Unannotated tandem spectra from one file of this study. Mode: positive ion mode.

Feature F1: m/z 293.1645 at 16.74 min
259.1308 3
248.1336 7
247.1298 36
246.1198 6
245.1145 13
243.0998 2
234.1175 16
233.2485 3
233.1138 79
232.2405 2
232.1063 50
231.0993 12
230.0898 3
221.1131 4
220.1047 13
219.0987 25
218.0915 3
207.0969 10
206.0907 26
205.0856 3
195.0961 3
183.0940 16
182.2101 5
182.0905 100
181.2019 2
181.0833 49
180.0762 2
179.0670 2
168.0773 4
155.0780 18
154.1817 2
154.0720 57
128.0590 4
127.0597 12
115.0602 4
111.0857 2

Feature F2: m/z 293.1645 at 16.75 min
246.1176 5
245.1143 11
244.1055 4
243.0973 8
233.1128 28
232.1062 62
231.0989 70
230.0910 29
220.1039 7
219.0983 24
218.0912 19
217.0847 6
207.0952 11
206.0908 57
205.0845 30
204.0870 9
193.0816 4
182.0898 23
181.0829 48
179.0737 9
178.0732 4
168.0752 5
167.0725 6
155.0767 26
154.1826 5
154.0721 100
153.0636 8
152.0614 4
141.0616 5
140.0557 13
129.0648 7
128.0586 30
127.0606 46
116.0622 4
115.0603 25
114.0523 5

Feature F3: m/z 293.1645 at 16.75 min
276.1627 1
275.1615 6
273.1448 2
265.1383 3
264.1378 10
263.1594 7
261.1429 2
260.1361 4
259.1300 5
250.1489 2
249.1465 12
248.1355 21
247.2681 2
247.1290 41
246.1210 5
245.1150 4
235.1273 3
234.1198 28
233.2497 3
233.1145 67
232.1059 4
221.1123 7
220.1071 11
219.0990 8
207.0974 4
206.0907 5
195.1001 2
183.0959 23
182.2099 5
182.0906 100
181.2028 4
181.0833 85
154.0731 11
127.0587 2
121.0023 1
111.0869 22

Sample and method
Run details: material: pure compound standard: 3%2C4%2C5%2C6-tetradehydrogeissoschizol; method: LC-ESI-QTOF positive mode, C18, MS/MS 30/50/70 eV; extract: methanol; run type: standard
Title: MetaboLights MTBLS142 - GNPS Collected tandem mass spectrometry data on monoterpene indole alkaloids from natural product chemistry research
